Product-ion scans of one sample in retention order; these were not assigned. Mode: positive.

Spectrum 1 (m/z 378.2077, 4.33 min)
**dominant (>50%)** 372.225	362.237	364.247	142.086
**intermediate (10-50%)** 193.157	376.252	144.106	219.134	221.154	117.073	371.224	322.096	205.174	327.190	107.081	158.097	359.229	154.080	162.087	301.216	330.115	278.118	205.154	260.127	223.160	228.118	282.130	143.933	170.083	179.909	208.134	237.121	346.182	207.108	240.092	255.098

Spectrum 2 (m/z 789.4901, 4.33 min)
**dominant (>50%)** 406.256	404.239
**intermediate (10-50%)** 407.258	448.268	405.242	449.270
**minor (<10%)** 390.225	362.230	388.245	450.279	408.264	182.079	166.083	450.248	402.223	420.236	176.070	392.231	447.277	306.226	348.143	220.099	403.238	701.266	363.238	409.932	270.117	279.852	389.682	438.210	420.280	164.073	164.099	226.100	331.219	401.083

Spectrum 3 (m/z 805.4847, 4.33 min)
**dominant (>50%)** 466.221	406.257	422.251	306.130
**intermediate (10-50%)** 420.235	404.241	466.276	407.262	222.111	405.244	166.083	467.235	307.136	468.229	363.233	142.087	374.232	423.245	408.251	421.241	467.284
**minor (<10%)** 221.104	362.231	634.925	316.154	353.191	388.251	424.258	296.069	423.325	348.258	164.079	297.142	380.088	782.892	176.068

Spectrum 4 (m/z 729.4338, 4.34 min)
**dominant (>50%)** 390.225
**intermediate (10-50%)** 362.228	392.236	391.229	306.130	393.236	694.269	265.082	222.109	363.231	378.241	406.251	696.277	695.269	676.247	366.261	402.222	727.324
**minor (<10%)** 678.249	208.099	364.242	440.207	353.165	392.188	714.233	324.242	692.258	315.229	318.206	407.263	450.239	288.197	364.280	404.243	560.202	166.085

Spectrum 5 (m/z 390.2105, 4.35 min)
**dominant (>50%)** 149.026	165.072
**intermediate (10-50%)** 208.094	315.195	238.139	295.136	142.091	239.153	365.237	312.194	289.080	335.166	121.072	164.066	238.108	284.115	294.162	355.228	192.104	221.088	270.147	348.258	194.053	346.214	359.248	361.230	340.707	167.037	304.887	189.099	162.056	182.085	280.159	289.168	321.044	359.214

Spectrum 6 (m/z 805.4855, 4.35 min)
**dominant (>50%)** 406.255	306.128	422.251	466.225
**intermediate (10-50%)** 404.242	407.258	420.235	467.225	466.273	307.133	423.250	362.236	420.274	468.221	388.242	421.235	408.259	469.218	405.242	402.236	238.101
**minor (<10%)** 166.080	463.240	222.111	214.118	220.110	450.227	467.278	386.236	440.220	202.086	533.211	277.160	803.460	393.245	419.225

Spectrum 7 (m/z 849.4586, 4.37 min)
**dominant (>50%)** 466.223
**intermediate (10-50%)** 467.228	466.272	306.128	468.223	467.272	404.240	406.254
**minor (<10%)** 448.267	363.238	422.244	468.274	388.240	217.159	362.228	382.089	422.318	338.079	405.297	450.303	491.250	450.237	374.239	364.900	467.761	222.108	508.281	226.939	339.192	621.313	238.102	286.818	370.236	125.055	388.270	440.225

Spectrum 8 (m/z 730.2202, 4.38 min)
**dominant (>50%)** 390.223	362.230
**intermediate (10-50%)** 694.270	392.240	422.255	391.226	696.271	406.253	676.263	364.243	695.271	678.272	695.318	347.220	697.282	407.252	393.255	254.051	346.256	676.270	238.097	649.260	296.183	357.184	261.175	305.899	404.246	306.134	380.073	597.237	685.280	307.042	391.167	517.280	227.197	279.055

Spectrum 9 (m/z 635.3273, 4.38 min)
**dominant (>50%)** 306.132	406.255
**intermediate (10-50%)** 307.137	407.253	633.373	390.217	362.231	250.104	121.107	633.320	197.086	335.218	175.043	344.190	560.806	193.181	257.107	266.991	395.248	468.153	498.415	379.724
**minor (<10%)** 164.074	272.162	275.153	238.247	266.098	502.215	536.231	123.085	361.253	413.202	424.205	305.124	360.252	404.237

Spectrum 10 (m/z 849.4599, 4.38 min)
**dominant (>50%)** 466.221
**intermediate (10-50%)** 467.228	468.219	306.134	448.262	406.255	466.269	467.275	386.229
**minor (<10%)** 405.242	450.209	307.136	450.282	221.099	404.237	468.285	159.082	265.138	182.083	380.993	420.237	456.242	440.228	372.844	447.218	222.110	333.224	481.938	470.563	554.487	778.041	244.086	833.438	314.882	464.266	471.971

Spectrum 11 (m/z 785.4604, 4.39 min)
**dominant (>50%)** 406.256
**intermediate (10-50%)** 404.239	402.226	407.259	405.242
**minor (<10%)** 259.127	388.241	164.069	450.277	222.112	166.084	408.269	401.239	421.236	422.243	362.227	306.129	340.263	393.087	329.007	403.234	238.109	448.265	142.087	221.102	254.095	238.142	365.303	389.249	506.670	371.838	512.234	182.080	353.132	373.147	288.181

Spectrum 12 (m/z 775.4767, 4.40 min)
**dominant (>50%)** 406.256
**intermediate (10-50%)** 404.242	390.222	407.260	436.231	392.243	306.133	434.247	307.137	423.253	434.277	391.235	393.232	166.084	405.249	362.235	437.233
**minor (<10%)** 402.296	394.260	181.077	286.148	531.999	208.060	367.287	435.289	490.291	365.204	387.044	397.196	121.098	167.087	402.238	573.275	727.138	295.146	300.947

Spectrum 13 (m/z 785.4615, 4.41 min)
**dominant (>50%)** 406.256	404.239
**intermediate (10-50%)** 402.226	405.245
**minor (<10%)** 448.273	407.261	259.128	164.068	403.230	260.131	388.249	166.086	221.108	250.103	422.254	390.220	220.098	306.129	305.200	222.113	430.300	401.237	182.083	534.227	763.449	383.300	277.081	192.215	367.256	159.107	305.169	354.194	391.228	491.246	177.161	276.250

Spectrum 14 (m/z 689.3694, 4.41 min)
**dominant (>50%)** 406.258	306.131	404.239	422.250
**intermediate (10-50%)** 660.247	658.231	407.253	307.133	224.044	442.193	176.071	322.094	556.053	222.115	305.170	200.052	421.273	121.024	226.044	166.088	221.102	147.082	219.167	159.124	542.291	643.830	664.258	154.083	233.189	310.149	419.747	423.152	291.113	311.194	316.190	336.224

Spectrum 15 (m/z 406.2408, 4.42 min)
**dominant (>50%)** 404.239
**intermediate (10-50%)** 164.069	403.224	222.112	182.079	166.084	238.107
**minor (<10%)** 388.248	395.228	385.275	260.136	323.695	335.229	250.099	386.242	347.695	151.141	221.097	387.256	176.067	265.103	324.910	390.237	395.695	194.120	223.099	239.114	312.054	329.122	371.178	144.098	226.074	252.080	200.091	274.165	309.662

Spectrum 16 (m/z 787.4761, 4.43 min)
**dominant (>50%)** 404.240	406.257
**intermediate (10-50%)** 407.261	306.133	422.253	405.244	402.224	403.226	420.235
**minor (<10%)** 222.111	259.129	448.269	390.228	423.254	221.100	121.046	142.087	164.068	388.246	253.097	331.234	450.275	478.303	338.274	367.279	373.217	397.673	628.292	785.284	221.159	566.233	223.108	404.333	166.032	247.020	736.374

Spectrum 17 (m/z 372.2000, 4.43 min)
**dominant (>50%)** 142.085
**intermediate (10-50%)** 352.250	353.248	193.162	165.162	219.117	114.060	130.052
**minor (<10%)** 143.089	366.754	184.088	310.188	112.056	114.092	335.185	300.961	352.314	183.008	253.044	334.246	366.228	210.103	349.258	137.092	251.092	264.239	354.255	231.073	293.204	314.131	106.067	151.080	152.070	273.098	318.967	107.086

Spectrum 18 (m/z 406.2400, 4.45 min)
**dominant (>50%)** 404.243
**intermediate (10-50%)** 182.078	164.067	135.088	364.240	144.043	175.049	366.674	222.121	363.151	175.110	144.105	257.121	379.210	336.907	136.035	235.070	250.100	316.173	68.900	327.109	404.310	165.071	166.098	196.026	223.112	238.100	371.148	403.232	215.101	295.239	346.176	121.085	142.071	157.019	386.262

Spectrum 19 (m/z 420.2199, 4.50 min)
**dominant (>50%)** 250.107	166.085
**intermediate (10-50%)** 306.130	372.217	251.111	228.124	283.100	418.212	221.102	404.240	176.066	164.071	307.138	144.103	154.088	222.111	268.117	144.134	259.131	274.117
**minor (<10%)** 151.061	182.084	262.189	403.238	129.054	276.204	177.076	211.021	177.128	159.009	241.102	139.112	222.178	136.071	234.109	253.091

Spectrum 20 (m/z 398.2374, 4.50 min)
**dominant (>50%)** 254.138	366.264
**intermediate (10-50%)** 144.103	142.086	180.101	367.262	255.143	382.257	292.236
**minor (<10%)** 167.143	226.107	193.164	380.277	237.156	348.253	208.096	97.104	152.114	194.159	352.224	378.249	395.241	130.014	165.169	240.105	343.158	199.120	261.091	319.229	335.655	133.069	383.264	114.055	287.122	354.048	197.089

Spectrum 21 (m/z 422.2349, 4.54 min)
**dominant (>50%)** 250.105
**intermediate (10-50%)** 166.084	251.111	228.124	164.069	420.238	283.102
**minor (<10%)** 229.127	154.086	151.059	144.101	222.112	193.077	182.079	234.110	167.089	232.095	252.111	165.073	268.118	220.099	138.061	236.092	184.086	284.079	282.161	390.223	306.133	366.289	177.121	404.233	135.122	284.106	307.131	123.081	150.043

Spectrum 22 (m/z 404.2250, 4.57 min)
**dominant (>50%)** 402.225
**intermediate (10-50%)** 254.139	259.130	367.268	366.263	166.086	255.142
**minor (<10%)** 256.145	260.134	368.264	144.102	231.133	227.113	401.266	181.104	121.052	164.073	400.267	193.158	221.105	222.113	253.092	118.076	353.294	142.085	382.260	352.245	226.106	223.113	176.069	220.092	401.728	260.012	348.253	180.103	254.209

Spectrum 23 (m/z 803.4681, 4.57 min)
**dominant (>50%)** 404.240
**intermediate (10-50%)** 402.225	405.245	259.131	403.228
**minor (<10%)** 250.106	422.248	222.111	166.085	406.248	260.135	420.233	251.112	423.249	236.101	164.064	144.103	221.099	404.299	223.115	165.076	402.288	228.123	231.138	220.094	268.113	206.082	466.217	261.132	691.309	176.079	252.117	193.071	167.143	418.266	249.157

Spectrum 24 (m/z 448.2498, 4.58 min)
**dominant (>50%)** 263.161	170.039	235.088	366.277	417.700	66.967	433.167	446.337	222.107	247.098	276.171	350.170	341.049	277.217	324.673	392.237	409.229	168.096	214.133	290.208	98.092	269.147	325.154	364.254	385.285	324.164	302.918
**intermediate (10-50%)** 166.075	236.163	359.229	389.231	328.062	329.209	388.250	105.073	193.065

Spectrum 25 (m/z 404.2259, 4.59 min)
**dominant (>50%)** 402.226
**intermediate (10-50%)** 166.084	259.130	367.267	254.139	255.142	222.109
**minor (<10%)** 164.068	368.272	250.105	401.228	221.104	220.096

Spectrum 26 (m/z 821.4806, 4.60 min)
**dominant (>50%)** 250.106	422.253
**intermediate (10-50%)** 228.121	166.085	268.115	420.239	423.254	404.244	251.109	405.243	144.100	440.232
**minor (<10%)** 221.101	142.088	182.081	232.095	176.070	154.084	421.243	231.179	283.104	134.065	234.113	340.113	193.070	222.109	254.051	436.231	437.278	225.067	300.161	165.067	677.398	252.116	448.285	260.918

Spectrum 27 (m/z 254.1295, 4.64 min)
**dominant (>50%)** 229.118	220.114
**intermediate (10-50%)** 211.108	221.084	239.096	197.092	154.121	163.149	230.117	222.085	215.104	153.123	210.043	182.112	217.102	152.003	111.077	125.092	206.094	126.100	139.115	189.102	94.064	107.088	128.096	181.013	158.024	158.045
**minor (<10%)** 144.105	174.044	221.156	237.225	250.128	209.195	228.184	241.096

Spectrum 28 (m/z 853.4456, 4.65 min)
**dominant (>50%)** 404.240
**intermediate (10-50%)** 405.244	472.227
**minor (<10%)** 426.222	473.228	427.223	476.267	176.071	472.362	785.495	406.253	198.052	404.069	402.223	379.201	817.422	472.296	440.221	254.051	456.241	357.207	425.221	223.119	222.104	262.109	273.970	475.246	376.216	443.205	477.297	250.112	441.231	218.166	299.114	350.065	438.222

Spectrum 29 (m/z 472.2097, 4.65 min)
**dominant (>50%)** 404.241
**intermediate (10-50%)** 405.240	166.085
**minor (<10%)** 222.106	245.031	462.706	221.129	402.215	401.214	406.240	445.209	155.124	223.122	144.106	429.170	157.088	205.121	470.394	177.070	250.058	420.206	210.053	154.088	403.225	220.133	355.153	452.297	89.955	165.041	177.160	230.145	282.070	382.275	263.152	197.977	230.015

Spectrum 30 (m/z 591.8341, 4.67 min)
**dominant (>50%)** 401.229
**intermediate (10-50%)** 401.733	404.240	310.665	219.100	310.168	200.092	402.230	282.153	210.091	400.221	400.254
**minor (<10%)** 191.086	154.085	126.091	283.157	268.136	526.310	420.194	402.736	405.243	569.285	247.119	337.673	324.174	183.120	345.039	457.211	352.246	246.063	403.235	183.142	218.104	308.203	229.117	312.159

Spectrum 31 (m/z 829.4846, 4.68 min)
**dominant (>50%)** 448.267
**intermediate (10-50%)** 449.269	388.245	404.239	366.267
**minor (<10%)** 405.245	450.274	166.081	327.190	165.166	826.412	402.225	348.247	223.175	434.241	371.105	402.127	419.209	426.217	785.500	401.226	295.136	382.259	406.232	428.062	446.207	494.238	374.281	320.221	432.833	434.277	199.113	447.260	813.485	829.488	294.227

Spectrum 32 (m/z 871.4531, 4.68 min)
**dominant (>50%)** 404.239
**intermediate (10-50%)** 405.243	489.211	426.232	250.105	492.260	251.114	427.231	490.226
**minor (<10%)** 166.079	402.221	330.973	232.093	473.230	526.237	303.115	488.193	228.117	474.258	484.684	374.031	379.216	350.117	380.162	442.204	233.042	144.113	198.052	412.175	422.327	623.313	824.496	193.076	222.113	366.261	470.209

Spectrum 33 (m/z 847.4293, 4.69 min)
**dominant (>50%)** 404.238	438.217	420.204
**intermediate (10-50%)** 619.327	439.217	801.455	421.203	472.235	405.250	464.258	402.224	464.301	448.253	464.199	466.278	802.452	392.209	466.217	465.298	223.104	426.226	391.161
**minor (<10%)** 250.105	620.334	465.233	449.277	467.222	803.454	259.124	159.991	284.112	471.249	463.266	374.156	462.195	403.236

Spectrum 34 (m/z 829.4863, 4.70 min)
**dominant (>50%)** 448.266	388.242
**intermediate (10-50%)** 449.272	404.238	402.217	389.251	405.244
**minor (<10%)** 366.260	312.117	401.757	430.164	335.101	450.269	167.149	403.228	222.109	368.290	401.235	253.104	276.121	282.070	292.241	142.089	166.088	197.150	421.211	446.146	762.668	221.100	799.490	236.022	495.246	400.239	428.696	401.183	159.903

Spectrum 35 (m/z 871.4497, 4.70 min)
**dominant (>50%)** 404.239
**intermediate (10-50%)** 405.242	490.233	489.217	250.108	426.225	492.284	406.249	388.252
**minor (<10%)** 472.225	198.052	272.086	460.205	490.281	422.256	264.160	267.157	135.084	292.095	488.193	488.246	420.209	458.275	424.193	458.177	824.445	350.273	682.813	240.160	666.135	823.438	348.143	453.979	491.291	267.098	418.297

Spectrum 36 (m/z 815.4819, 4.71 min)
**dominant (>50%)** 404.240
**intermediate (10-50%)** 434.252	405.245	388.247	435.256	435.285	366.266	432.268	436.225
**minor (<10%)** 436.252	406.242	367.259	389.248	402.223	298.089	222.104	438.238	390.128	166.083	142.082	205.120	530.261	563.188	336.253	401.223	812.437	336.132	364.273	390.280	151.082	420.216	349.265	391.251	371.167	398.164	99.949

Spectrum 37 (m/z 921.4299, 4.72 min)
**dominant (>50%)** 404.240
**intermediate (10-50%)** 405.242
**minor (<10%)** 540.214	426.219	537.331	789.974	785.503	255.836	546.729	245.153	295.023	403.231	494.200	787.501	359.124	420.203	319.937	402.221	540.293	490.216	197.122	260.019	336.286	406.243	506.312	610.806	831.400	448.208	438.228	461.253	482.283	539.306	105.071	404.316	449.240	238.142

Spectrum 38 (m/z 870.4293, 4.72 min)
**dominant (>50%)** 404.239
**intermediate (10-50%)** 489.215	405.244	488.254	490.272
**minor (<10%)** 343.121	406.246	488.305	420.207	222.116	198.050	366.966	347.183	490.227	494.274	784.915	208.031	485.263	300.068	278.025	448.267	175.070	193.087	402.224	493.307	596.207	618.792	374.232	489.310	219.111	250.105	336.249	456.327	389.260	207.123	309.116

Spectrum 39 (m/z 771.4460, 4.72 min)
**dominant (>50%)** 404.240
**intermediate (10-50%)** 405.244	390.225	391.227	388.201	406.248	330.198	276.119	308.225	320.279	201.145
**minor (<10%)** 253.167	142.084	306.143	436.176	610.849	222.113	379.903	421.256	206.149	396.166	251.117	259.131	389.149	389.969	591.858	625.173	358.227	389.188	394.259	679.568	389.234	389.281	560.326	277.130	388.256

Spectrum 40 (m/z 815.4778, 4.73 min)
**dominant (>50%)** 404.242	434.252
**intermediate (10-50%)** 405.242	388.245	435.284	435.259	366.262	402.227
**minor (<10%)** 222.111	367.270	438.247	436.228	406.256	432.263	374.233	436.260	433.270	398.160	437.239	389.249	382.262	380.167	436.166	191.149	438.204	622.842	623.239	202.992	321.127	322.033	457.190	460.271	311.099	388.298	420.214	620.248

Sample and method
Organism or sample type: Cyanobacteria
Mass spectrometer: maXis
Preparation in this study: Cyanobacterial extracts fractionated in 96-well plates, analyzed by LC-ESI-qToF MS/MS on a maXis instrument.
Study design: A library of chromatographic fractions from cyanobacteria collections was profiled by LC-MS/MS for molecular networking and natural product discovery. Runs are plate-well fractions plus DMSO and solvent blanks; no treatment comparison is designed.
Method: LC-ESI-qToF MS/MS, maXis
Study: Cyanobacteria
Accession: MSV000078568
